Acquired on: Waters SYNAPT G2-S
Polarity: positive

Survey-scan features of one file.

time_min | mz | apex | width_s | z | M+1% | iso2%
2.26 | 139.988 | 1.1e2 | 8 | - | - | -
2.26 | 182.979 | 1.1e2 | 15 | - | - | -
2.26 | 304.902 | 9.3e1 | 8 | - | - | -
2.26 | 102.949 | 8.0e1 | 17 | - | - | -
2.28 | 136.990 | 1.4e2 | 9 | - | - | -
2.28 | 220.179 | 1.4e2 | 26 | - | - | -
2.30 | 164.916 | 9.8e1 | 22 | - | - | -
2.30 | 179.914 | 9.6e1 | 15 | - | - | -
2.30 | 258.905 | 9.1e1 | 8 | - | - | -
2.30 | 156.889 | 8.5e1 | 20 | - | - | -
2.30 | 213.160 | 8.3e1 | 10 | - | - | -
2.30 | 224.917 | 8.1e1 | 7 | - | - | -
2.31 | 318.872 | 1.2e2 | 14 | - | - | -
2.31 | 184.884 | 9.9e1 | 18 | - | - | -
2.31 | 122.971 | 9.8e1 | 25 | - | - | -
2.31 | 139.963 | 9.5e1 | 12 | - | - | -
2.33 | 185.004 | 1.7e2 | 13 | - | - | -
2.33 | 194.924 | 1.6e2 | 33 | - | - | -
2.33 | 250.961 | 1.4e2 | 9 | - | - | -
2.33 | 220.934 | 1.2e2 | 25 | - | - | -
2.33 | 172.975 | 1.2e2 | 22 | - | - | -
2.33 | 218.938 | 9.7e1 | 25 | - | - | -
2.33 | 186.921 | 8.8e1 | 12 | - | - | -
2.35 | 258.896 | 1.6e2 | 6 | - | - | -
2.35 | 217.941 | 1.3e2 | 9 | - | - | -
2.35 | 167.019 | 1.3e2 | 30 | - | - | -
2.35 | 236.946 | 1.0e2 | 9 | - | - | -
2.35 | 185.030 | 1.0e2 | 38 | - | - | -
2.35 | 208.956 | 8.8e1 | 9 | - | - | -
2.36 | 254.870 | 1.9e2 | 15 | - | - | -
2.36 | 136.922 | 1.6e2 | 18 | - | - | -
2.36 | 198.909 | 1.5e2 | 30 | - | - | -
2.36 | 256.900 | 1.3e2 | 21 | - | - | -
2.36 | 278.835 | 1.1e2 | 6 | - | - | -
2.36 | 135.942 | 9.4e1 | 21 | - | - | -
2.36 | 430.241 | 8.1e1 | 10 | - | - | -
2.36 | 192.983 | 8.0e1 | 9 | - | - | -
2.39 | 210.934 | 3.5e2 | 12 | - | - | -
2.39 | 114.969 | 1.8e2 | 6 | - | - | -
2.39 | 172.992 | 1.6e2 | 63 | - | - | -
2.39 | 127.979 | 1.1e2 | 26 | - | - | -
2.39 | 146.996 | 1.1e2 | 8 | - | - | -
2.39 | 256.885 | 9.3e1 | 9 | - | - | -
2.39 | 180.960 | 8.8e1 | 21 | - | - | -
2.39 | 302.898 | 8.4e1 | 8 | - | - | -
2.41 | 230.867 | 1.0e2 | 10 | - | - | -
2.41 | 167.929 | 9.5e1 | 9 | - | - | -
2.41 | 130.966 | 9.0e1 | 13 | - | - | -
2.41 | 288.925 | 8.5e1 | 8 | - | - | -
2.41 | 169.924 | 8.4e1 | 9 | - | - | -
2.41 | 141.071 | 8.3e1 | 17 | - | - | -
2.43 | 100.112 | 2.0e2 | 14 | - | - | -
2.43 | 198.919 | 1.6e2 | 13 | - | - | -
2.43 | 228.894 | 1.6e2 | 11 | - | - | -
2.43 | 212.934 | 1.0e2 | 22 | - | - | -
2.44 | 191.917 | 1.8e2 | 64 | - | - | -
2.44 | 193.907 | 1.4e2 | 12 | - | - | -
2.44 | 176.914 | 1.3e2 | 14 | - | - | -
2.44 | 195.912 | 1.3e2 | 35 | - | - | -
2.44 | 189.986 | 1.2e2 | 26 | - | - | -
2.44 | 193.941 | 1.2e2 | 30 | - | - | -
2.44 | 164.931 | 1.2e2 | 30 | - | - | -
2.44 | 296.842 | 1.0e2 | 14 | - | - | -
2.46 | 184.957 | 2.4e2 | 26 | - | - | -
2.46 | 208.912 | 1.7e2 | 23 | - | - | -
2.46 | 200.972 | 1.1e2 | 20 | - | - | -
2.46 | 300.298 | 1.0e2 | 6 | - | - | -
2.46 | 260.916 | 9.5e1 | 18 | - | - | -
2.46 | 204.899 | 8.0e1 | 13 | - | - | -
2.48 | 299.061 | 2.4e2 | 5 | - | - | -
2.48 | 119.086 | 1.8e2 | 19 | - | - | -
2.48 | 282.051 | 1.8e2 | 10 | - | - | -
2.48 | 297.081 | 1.6e2 | 26 | - | - | -
2.48 | 132.981 | 1.5e2 | 12 | - | - | -
2.48 | 235.169 | 1.4e2 | 56 | - | - | -
2.48 | 136.990 | 1.3e2 | 12 | - | - | -
2.48 | 371.101 | 1.2e2 | 11 | - | - | -
2.48 | 258.887 | 1.2e2 | 18 | - | - | -
2.49 | 274.878 | 1.7e2 | 35 | - | - | -
2.49 | 117.946 | 1.5e2 | 35 | - | - | -
2.49 | 159.946 | 1.1e2 | 93 | - | - | -
2.49 | 459.813 | 8.7e1 | 18 | - | - | -
2.51 | 170.924 | 1.4e2 | 31 | - | - | -
2.51 | 272.929 | 1.3e2 | 24 | - | - | -
2.51 | 174.951 | 1.1e2 | 20 | - | - | -
2.51 | 218.108 | 1.0e2 | 8 | - | - | -
2.51 | 241.884 | 1.0e2 | 14 | - | - | -
2.51 | 274.902 | 8.0e1 | 6 | - | - | -
2.51 | 179.913 | 7.9e1 | 12 | - | - | -
2.54 | 230.956 | 1.9e2 | 46 | - | - | -
2.54 | 230.930 | 1.5e2 | 40 | - | - | -
2.54 | 192.979 | 1.1e2 | 14 | - | - | -
2.54 | 159.013 | 1.1e2 | 50 | - | - | -
2.54 | 111.023 | 1.1e2 | 8 | - | - | -
2.54 | 154.976 | 1.0e2 | 15 | - | - | -
2.54 | 114.966 | 8.2e1 | 15 | - | - | -
2.56 | 133.065 | 2.8e2 | 6 | - | - | -
2.56 | 187.002 | 1.2e2 | 10 | - | - | -
2.56 | 318.864 | 1.1e2 | 7 | - | - | -
2.56 | 157.083 | 1.1e2 | 28 | - | - | -
2.56 | 155.155 | 9.7e1 | 8 | - | - | -
2.56 | 114.092 | 9.7e1 | 14 | - | - | -
2.56 | 237.946 | 9.2e1 | 48 | - | - | -
2.57 | 271.262 | 3.6e2 | 9 | - | - | -
2.57 | 191.142 | 2.0e2 | 10 | - | - | -
2.57 | 191.085 | 1.6e2 | 40 | - | - | -
2.57 | 134.974 | 1.2e2 | 15 | - | - | -
2.57 | 146.996 | 1.1e2 | 9 | - | - | -
2.57 | 185.894 | 9.4e1 | 9 | - | - | -
2.57 | 293.109 | 9.0e1 | 18 | - | - | -
2.57 | 149.074 | 8.6e1 | 11 | - | - | -
2.59 | 413.265 | 3.4e2 | 29 | - | - | -
2.59 | 272.881 | 2.0e2 | 5 | - | - | -
2.59 | 213.933 | 1.4e2 | 7 | - | - | -
2.59 | 274.896 | 1.4e2 | 30 | - | - | -
2.59 | 142.963 | 1.1e2 | 47 | - | - | -
2.59 | 273.880 | 1.0e2 | 22 | - | - | -
2.59 | 284.893 | 9.8e1 | 20 | - | - | -
2.59 | 217.940 | 8.6e1 | 5 | - | - | -
2.59 | 266.885 | 8.6e1 | 13 | - | - | -
2.59 | 189.945 | 8.5e1 | 13 | - | - | -
2.59 | 268.923 | 7.9e1 | 20 | - | - | -
2.61 | 136.953 | 1.6e2 | 17 | - | - | -
2.61 | 276.912 | 1.5e2 | 4 | - | - | -
2.61 | 190.947 | 1.4e2 | 36 | - | - | -
2.61 | 296.846 | 1.3e2 | 4 | - | - | -
2.61 | 190.872 | 1.2e2 | 16 | - | - | -
2.61 | 208.957 | 1.2e2 | 6 | - | - | -
2.61 | 172.942 | 1.1e2 | 25 | - | - | -
2.61 | 229.891 | 1.1e2 | 13 | - | - | -
2.61 | 187.931 | 8.3e1 | 5 | - | - | -
2.62 | 272.875 | 1.7e2 | 11 | - | - | -
2.62 | 133.980 | 1.4e2 | 11 | - | - | -
2.62 | 262.861 | 1.3e2 | 14 | - | - | -
2.62 | 203.016 | 9.9e1 | 31 | - | - | -
2.62 | 172.862 | 9.9e1 | 26 | - | - | -
2.64 | 111.011 | 2.6e2 | 16 | - | - | -
2.64 | 194.909 | 1.3e2 | 14 | - | - | -
2.64 | 216.923 | 1.1e2 | 14 | - | - | -
2.64 | 202.874 | 9.4e1 | 14 | - | - | -
2.64 | 228.946 | 9.2e1 | 28 | - | - | -
2.64 | 168.975 | 9.1e1 | 4 | - | - | -
2.64 | 195.910 | 9.0e1 | 11 | - | - | -
2.64 | 148.964 | 8.0e1 | 15 | - | - | -
2.64 | 131.930 | 7.9e1 | 13 | - | - | -
2.66 | 120.023 | 1.5e2 | 14 | - | - | -
2.66 | 186.923 | 1.4e2 | 44 | - | - | -
2.66 | 264.913 | 1.3e2 | 23 | - | - | -
2.66 | 178.950 | 1.2e2 | 21 | - | - | -
2.66 | 276.897 | 1.0e2 | 13 | - | - | -
2.66 | 224.966 | 8.4e1 | 14 | - | - | -
2.69 | 167.929 | 1.2e2 | 8 | - | - | -
2.69 | 156.076 | 1.0e2 | 52 | - | - | -
2.69 | 172.990 | 9.9e1 | 7 | - | - | -
2.69 | 192.911 | 9.1e1 | 9 | - | - | -
2.69 | 136.988 | 8.8e1 | 9 | - | - | -
2.69 | 226.925 | 8.5e1 | 34 | - | - | -
2.70 | 209.929 | 1.7e2 | 19 | - | - | -
2.70 | 296.841 | 1.2e2 | 12 | - | - | -
2.70 | 136.922 | 9.6e1 | 16 | - | - | -
2.70 | 172.153 | 9.6e1 | 11 | - | - | -
2.70 | 234.936 | 9.4e1 | 6 | - | - | -
2.70 | 278.908 | 9.3e1 | 13 | - | - | -
2.70 | 152.904 | 9.0e1 | 35 | - | - | -
2.70 | 314.855 | 8.5e1 | 10 | - | - | -
2.70 | 282.881 | 8.2e1 | 7 | - | - | -
2.70 | 179.126 | 8.2e1 | 24 | - | - | -
2.72 | 228.892 | 2.0e2 | 13 | - | - | -
2.72 | 185.005 | 1.8e2 | 29 | - | - | -
2.72 | 266.134 | 1.6e2 | 75 | - | - | -
2.72 | 171.977 | 1.4e2 | 78 | - | - | -
2.72 | 274.883 | 1.4e2 | 7 | - | - | -
2.72 | 216.940 | 1.4e2 | 25 | - | - | -
2.72 | 166.946 | 1.4e2 | 51 | - | - | -
2.72 | 108.958 | 1.3e2 | 92 | - | - | -
2.72 | 258.894 | 1.2e2 | 7 | - | - | -
2.72 | 298.882 | 1.1e2 | 13 | - | - | -
2.72 | 232.906 | 1.1e2 | 9 | - | - | -
2.72 | 160.917 | 1.1e2 | 36 | - | - | -
2.72 | 174.952 | 1.0e2 | 10 | - | - | -
2.72 | 111.023 | 1.0e2 | 24 | - | - | -
2.72 | 236.879 | 9.0e1 | 12 | - | - | -
2.72 | 238.892 | 8.9e1 | 8 | - | - | -
2.72 | 201.864 | 8.6e1 | 21 | - | - | -
2.74 | 214.918 | 2.7e2 | 26 | - | - | -
2.74 | 220.936 | 1.7e2 | 28 | - | - | -
2.74 | 183.912 | 1.2e2 | 5 | - | - | -
2.74 | 288.923 | 1.0e2 | 9 | - | - | -
2.74 | 232.890 | 1.0e2 | 10 | - | - | -
2.75 | 212.964 | 1.8e2 | 58 | - | - | -
2.75 | 184.930 | 1.8e2 | 24 | - | - | -
2.75 | 264.872 | 1.4e2 | 12 | - | - | -
2.75 | 245.864 | 1.1e2 | 8 | - | - | -
2.75 | 258.859 | 9.6e1 | 9 | - | - | -
2.75 | 279.159 | 9.4e1 | 15 | - | - | -
2.75 | 185.029 | 8.7e1 | 16 | - | - | -
2.75 | 179.990 | 8.3e1 | 8 | - | - | -
2.77 | 163.076 | 3.7e2 | 6 | - | - | -
2.77 | 299.293 | 3.2e2 | 4 | - | - | -
2.77 | 223.064 | 1.7e2 | 32 | - | - | -
